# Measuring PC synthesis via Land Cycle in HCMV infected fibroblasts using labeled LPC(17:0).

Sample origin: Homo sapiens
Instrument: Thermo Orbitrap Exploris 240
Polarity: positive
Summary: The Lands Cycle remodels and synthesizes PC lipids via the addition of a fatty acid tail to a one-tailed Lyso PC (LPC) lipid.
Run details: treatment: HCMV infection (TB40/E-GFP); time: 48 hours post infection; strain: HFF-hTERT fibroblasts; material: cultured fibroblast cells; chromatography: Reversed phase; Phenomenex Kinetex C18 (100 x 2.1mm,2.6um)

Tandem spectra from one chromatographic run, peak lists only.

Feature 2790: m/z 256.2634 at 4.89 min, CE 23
MAJOR (over 25%) | 256.2632

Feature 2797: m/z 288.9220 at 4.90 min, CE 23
MAJOR (over 25%) | 220.9344,202.0777,90.9767,256.2631
MODERATE (5 to 25%) | 131.0225,206.0530,127.9337

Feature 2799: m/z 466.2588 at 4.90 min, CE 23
MAJOR (over 25%) | 202.0776,135.0480
MODERATE (5 to 25%) | 203.0814,441.7190,163.1156,89.0597,176.2260,300.7346,53.9732

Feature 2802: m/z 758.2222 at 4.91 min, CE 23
MAJOR (over 25%) | 299.0617,503.1064,429.0886,415.0365,355.0702,359.0285
MODERATE (5 to 25%) | 281.0508,239.0954,221.0845,202.0775,167.0559,341.0191,149.0450,225.0430
MINOR (up to 5%) | 295.1029,369.1211,535.8843,88.9785,504.1024,635.7496,86.9113,91.0573

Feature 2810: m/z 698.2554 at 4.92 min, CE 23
MAJOR (over 25%) | 184.0733,202.0777,639.3654,515.3696,369.1219,239.0950,295.1035,221.0842
MODERATE (5 to 25%) | 664.4509,575.2384,152.8160,418.8974,611.8753

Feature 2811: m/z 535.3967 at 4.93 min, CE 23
MAJOR (over 25%) | 535.3962
MODERATE (5 to 25%) | 202.0775,299.0610
MINOR (up to 5%) | 281.0524,417.4561,103.0653,313.0326,75.0983,136.8282

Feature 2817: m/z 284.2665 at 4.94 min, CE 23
MAJOR (over 25%) | 284.2669,202.0777

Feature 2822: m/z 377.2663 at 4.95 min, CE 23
MAJOR (over 25%) | 377.2662
MODERATE (5 to 25%) | 202.0777
MINOR (up to 5%) | 89.0597,195.1230,245.2010,356.9962,102.8904,346.1663

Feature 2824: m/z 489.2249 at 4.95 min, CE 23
MAJOR (over 25%) | 489.2251
MODERATE (5 to 25%) | 202.0778
MINOR (up to 5%) | 248.1987,338.9879,334.1545,334.2753,144.1202,98.9098,133.9113,114.1276,70.8970,63.0716,71.9378

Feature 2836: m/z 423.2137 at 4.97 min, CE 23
MAJOR (over 25%) | 423.2144
MODERATE (5 to 25%) | 202.0774
MINOR (up to 5%) | 203.0814,116.1476,180.8671,343.3615,228.8566,122.1082,85.9462,264.9092,70.8784,307.0993,327.7485

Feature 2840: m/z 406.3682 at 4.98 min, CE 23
MAJOR (over 25%) | 202.0778,203.0809,299.8789,375.8970,374.2500,230.0558,330.1164,337.9336,88.9782

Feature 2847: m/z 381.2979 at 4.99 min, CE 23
MAJOR (over 25%) | 381.2981
MODERATE (5 to 25%) | 202.0774
MINOR (up to 5%) | 280.1705,100.8936,76.8975,66.9720,247.8139,113.1272

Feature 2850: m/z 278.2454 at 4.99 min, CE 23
MAJOR (over 25%) | 278.2455
MODERATE (5 to 25%) | 202.0778
MINOR (up to 5%) | 133.1551,203.0823,80.9480,72.0473,87.8923,69.8986,63.9563

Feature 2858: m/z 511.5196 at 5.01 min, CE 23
MAJOR (over 25%) | 202.0780,293.7155,288.9647,68.9955,376.0526
MODERATE (5 to 25%) | 203.0833,128.8463,263.0447,152.1782,99.9330

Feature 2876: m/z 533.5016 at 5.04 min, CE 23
MAJOR (over 25%) | 202.0780,392.3236,465.1132,293.2381,381.6792
MODERATE (5 to 25%) | 168.9483,92.0730

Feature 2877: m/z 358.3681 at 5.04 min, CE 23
MAJOR (over 25%) | 358.3682
MODERATE (5 to 25%) | 202.0781,297.2790
MINOR (up to 5%) | 131.1756,203.0837,247.1876,337.3821,209.8881

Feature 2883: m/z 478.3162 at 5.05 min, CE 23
MAJOR (over 25%) | 202.0784
MODERATE (5 to 25%) | 92.0863

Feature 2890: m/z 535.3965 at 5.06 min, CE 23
MAJOR (over 25%) | 299.0621,202.0778,281.0522,184.0734,104.1071,415.0363,503.1064
MODERATE (5 to 25%) | 203.0821,152.1896,470.5694,523.1757,174.2133,190.0385,159.0991,100.0254,535.3953,149.8352,289.7908

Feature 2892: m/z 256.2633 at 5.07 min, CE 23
MAJOR (over 25%) | 256.2633

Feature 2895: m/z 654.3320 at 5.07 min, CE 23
MAJOR (over 25%) | 202.0780,184.0735
MODERATE (5 to 25%) | 622.4061,341.0676,118.9380,114.9445,203.0816,390.9774

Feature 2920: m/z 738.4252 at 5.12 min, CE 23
MAJOR (over 25%) | 102.1277,202.0776
MODERATE (5 to 25%) | 184.0729,398.1915,427.6597,180.8948,446.2335,98.9992,121.1065

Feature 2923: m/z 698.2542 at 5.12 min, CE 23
MAJOR (over 25%) | 202.0778,639.3668,295.1032,515.3719,369.1224,239.0945,221.0846,184.0728,595.1932
MODERATE (5 to 25%) | 225.0432,166.2169,580.2174,358.7489,613.8982,93.9809,122.8909,592.2765,105.9867

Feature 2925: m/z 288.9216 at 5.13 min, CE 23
MAJOR (over 25%) | 256.2635,257.2675,202.0783
MODERATE (5 to 25%) | 220.9347,90.9767,137.0293,251.0092,209.0731,61.0394
MINOR (up to 5%) | 69.8972

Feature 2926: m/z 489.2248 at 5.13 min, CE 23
MAJOR (over 25%) | 489.2254
MODERATE (5 to 25%) | 202.0777,88.9780
MINOR (up to 5%) | 82.9712,178.9135,67.0319,300.1036,369.3270

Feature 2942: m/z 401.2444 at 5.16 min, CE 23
MAJOR (over 25%) | 401.2446
MODERATE (5 to 25%) | 202.0777
MINOR (up to 5%) | 203.0825,56.9700,59.0394,57.9217,50.0655,137.0449

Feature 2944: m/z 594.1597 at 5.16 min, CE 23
MAJOR (over 25%) | 526.2883,184.0733,202.0779,577.1338
MODERATE (5 to 25%) | 78.9018,70.0305,132.8272,329.3088,254.2384,403.8538,176.9271,128.9806

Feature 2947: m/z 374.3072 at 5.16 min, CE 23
MAJOR (over 25%) | 202.0775,175.3897,165.2624,133.5849,55.4505,83.5162,283.8019,88.6416

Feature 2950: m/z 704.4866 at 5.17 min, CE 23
MAJOR (over 25%) | 184.0734,704.4916
MODERATE (5 to 25%) | 202.0777,645.3738
MINOR (up to 5%) | 185.0770,521.3824,566.5428,133.0861,435.8496,521.2380,84.1144,632.6519,146.9487,211.9383

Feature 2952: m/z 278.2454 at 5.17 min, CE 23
MAJOR (over 25%) | 278.2455
MODERATE (5 to 25%) | 202.0776
MINOR (up to 5%) | 88.9783,93.9034,137.8537,166.9574,81.0881,195.2267

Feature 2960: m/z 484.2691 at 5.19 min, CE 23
MAJOR (over 25%) | 484.2758,202.0775,467.3583
MODERATE (5 to 25%) | 133.0858,180.1723,376.1465,139.1311,65.0799,196.1370,130.0603,107.9626

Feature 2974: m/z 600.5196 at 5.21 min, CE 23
MAJOR (over 25%) | 202.0778,184.0740,89.0600,267.8438,406.2776,428.9133,473.7655,273.7878,64.9117,143.1897
MODERATE (5 to 25%) | 64.9773,126.0894

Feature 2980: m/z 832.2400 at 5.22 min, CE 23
MAJOR (over 25%) | 355.0700,299.0619,202.0781
MODERATE (5 to 25%) | 184.0738,221.0846,429.0890,281.0499,415.0376,359.0285,239.0947,401.2451,556.3575,700.9819,346.1485,518.7254,135.1496,167.0565,368.0089,330.0907

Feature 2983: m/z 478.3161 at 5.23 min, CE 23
MAJOR (over 25%) | 202.0779
MODERATE (5 to 25%) | 363.7692,179.8926

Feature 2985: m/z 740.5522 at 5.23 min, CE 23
MAJOR (over 25%) | 309.2791,202.0773
MODERATE (5 to 25%) | 177.1123,133.0860,141.0610,221.2804,725.1491,307.8459,133.8634,392.1080,165.0677

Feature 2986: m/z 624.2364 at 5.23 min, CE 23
MAJOR (over 25%) | 202.0779,221.0846,239.0957,184.0733
MODERATE (5 to 25%) | 295.1024,116.8915,109.1249,536.4731,257.1605,85.9953,354.7393,82.9421,496.9991,463.1635

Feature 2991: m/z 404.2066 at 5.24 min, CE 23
MAJOR (over 25%) | 202.0779,243.8074,231.1647,125.8817
MODERATE (5 to 25%) | 297.7955,58.0192,228.8367,291.1007,52.9179

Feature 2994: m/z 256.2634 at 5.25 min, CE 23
MAJOR (over 25%) | 256.2632
MINOR (up to 5%) | 202.0776

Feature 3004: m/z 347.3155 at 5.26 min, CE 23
MAJOR (over 25%) | 202.0774,88.9781,89.0598
MODERATE (5 to 25%) | 245.8070,189.0151,224.1310,146.8835,215.9762

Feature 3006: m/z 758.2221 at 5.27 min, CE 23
MAJOR (over 25%) | 299.0617,503.1075,429.0887,355.0700,359.0286,415.0363,281.0510
MODERATE (5 to 25%) | 239.0950,221.0844,225.0437,341.0190,202.0782,167.0559,295.1039,184.0737,149.0452,758.2237
MINOR (up to 5%) | 344.9760,681.4221,306.8124,289.2608,232.9417

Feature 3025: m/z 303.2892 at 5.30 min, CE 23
MAJOR (over 25%) | 202.0776,237.1338
MODERATE (5 to 25%) | 183.0399,218.0042,165.9806

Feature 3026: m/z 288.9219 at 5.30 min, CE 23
MAJOR (over 25%) | 202.0781,220.9349,256.2644,90.9769,246.7292

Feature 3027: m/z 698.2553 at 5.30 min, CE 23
MAJOR (over 25%) | 184.0731,202.0775,665.4573,369.1217,239.0955,295.1038,221.0840
MODERATE (5 to 25%) | 571.7176,185.0767,639.3636,75.0394,422.2849,96.8955,84.9755,206.0590,89.0594,461.9930

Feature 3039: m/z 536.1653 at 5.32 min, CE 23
MAJOR (over 25%) | 299.0616,202.0777,503.1069,281.0511
MODERATE (5 to 25%) | 415.0366,149.0446,74.9275,75.9386,220.0636,379.7521,221.0844

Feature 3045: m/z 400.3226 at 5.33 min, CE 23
MAJOR (over 25%) | 202.0774
MODERATE (5 to 25%) | 400.3282,91.9977,286.1493

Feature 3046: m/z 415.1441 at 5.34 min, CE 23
MAJOR (over 25%) | 415.1440
MODERATE (5 to 25%) | 202.0778,119.0853,344.9791
MINOR (up to 5%) | 60.0535,112.0125,65.9745

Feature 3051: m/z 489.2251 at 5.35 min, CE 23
MAJOR (over 25%) | 489.2253
MODERATE (5 to 25%) | 202.0777,446.2727
MINOR (up to 5%) | 418.9964,203.0826,360.2698,203.8968,189.8281,292.7568,52.9849

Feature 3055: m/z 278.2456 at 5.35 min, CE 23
MAJOR (over 25%) | 278.2454,202.0781
MODERATE (5 to 25%) | 88.8969,239.7905,60.0830,61.9592,50.9754

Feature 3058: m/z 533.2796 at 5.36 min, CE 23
MAJOR (over 25%) | 533.2791
MODERATE (5 to 25%) | 202.0772
MINOR (up to 5%) | 89.8680,374.0575,128.0059,119.8923,123.0944,85.9216

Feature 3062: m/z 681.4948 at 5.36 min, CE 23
MAJOR (over 25%) | 177.1120,202.0783,221.1387,184.0735,199.1255,681.4908,295.1042,448.8499,385.3696
MODERATE (5 to 25%) | 226.8399,203.9929

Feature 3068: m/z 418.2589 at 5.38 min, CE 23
MAJOR (over 25%) | 202.0777,172.9882,348.7277
MODERATE (5 to 25%) | 51.0167,143.0715

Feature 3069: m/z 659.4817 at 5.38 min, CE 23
MAJOR (over 25%) | 177.1123,221.1384,202.0780,199.1253,385.3685,341.3420
MODERATE (5 to 25%) | 243.1517,353.2182,155.0989,446.0939,327.2095,428.4377,277.2799,591.0757

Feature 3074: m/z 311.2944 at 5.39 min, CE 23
MAJOR (over 25%) | 311.2942
MODERATE (5 to 25%) | 202.0781
MINOR (up to 5%) | 220.0071,270.8267,125.0189,161.0957,83.9402,147.8143,88.9777,176.2032,110.9129

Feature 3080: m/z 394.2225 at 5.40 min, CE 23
MAJOR (over 25%) | 202.0779
MODERATE (5 to 25%) | 330.3624,355.2546,349.9354,345.8767,169.0379,64.9565

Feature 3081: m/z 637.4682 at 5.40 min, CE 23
MAJOR (over 25%) | 133.0859,177.1122,202.0779,184.0730,221.1390,199.1258
MODERATE (5 to 25%) | 341.3427,243.1523,385.3706,569.9944,496.4081,265.1655,568.3803,155.0989,273.9561,328.0453

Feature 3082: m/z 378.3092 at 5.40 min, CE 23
MAJOR (over 25%) | 378.3090
MODERATE (5 to 25%) | 202.0773
MINOR (up to 5%) | 50.0789,123.9537,152.0047,68.9426

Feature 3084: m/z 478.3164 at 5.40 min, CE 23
MAJOR (over 25%) | 202.0776
MODERATE (5 to 25%) | 95.0987,257.2414,205.8312,179.1462,158.8594

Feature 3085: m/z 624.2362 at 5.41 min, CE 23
MAJOR (over 25%) | 202.0781,239.0945,401.2932,156.0774
MODERATE (5 to 25%) | 184.0734,295.1044,369.1219,163.9517

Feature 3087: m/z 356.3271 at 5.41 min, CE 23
MAJOR (over 25%) | 202.0778,284.2940,286.0091,73.0468,141.8609
MODERATE (5 to 25%) | 296.2945,74.1023,203.0835,206.1931,78.9376,135.8304

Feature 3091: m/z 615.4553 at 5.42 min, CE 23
MAJOR (over 25%) | 133.0859,177.1120,202.0777,199.1255,221.1387,265.1655
MODERATE (5 to 25%) | 243.1514,341.3413,309.1917,353.2180,576.7670,174.2236,192.8815,181.0029,283.8987

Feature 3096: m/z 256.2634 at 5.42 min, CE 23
MAJOR (over 25%) | 256.2632
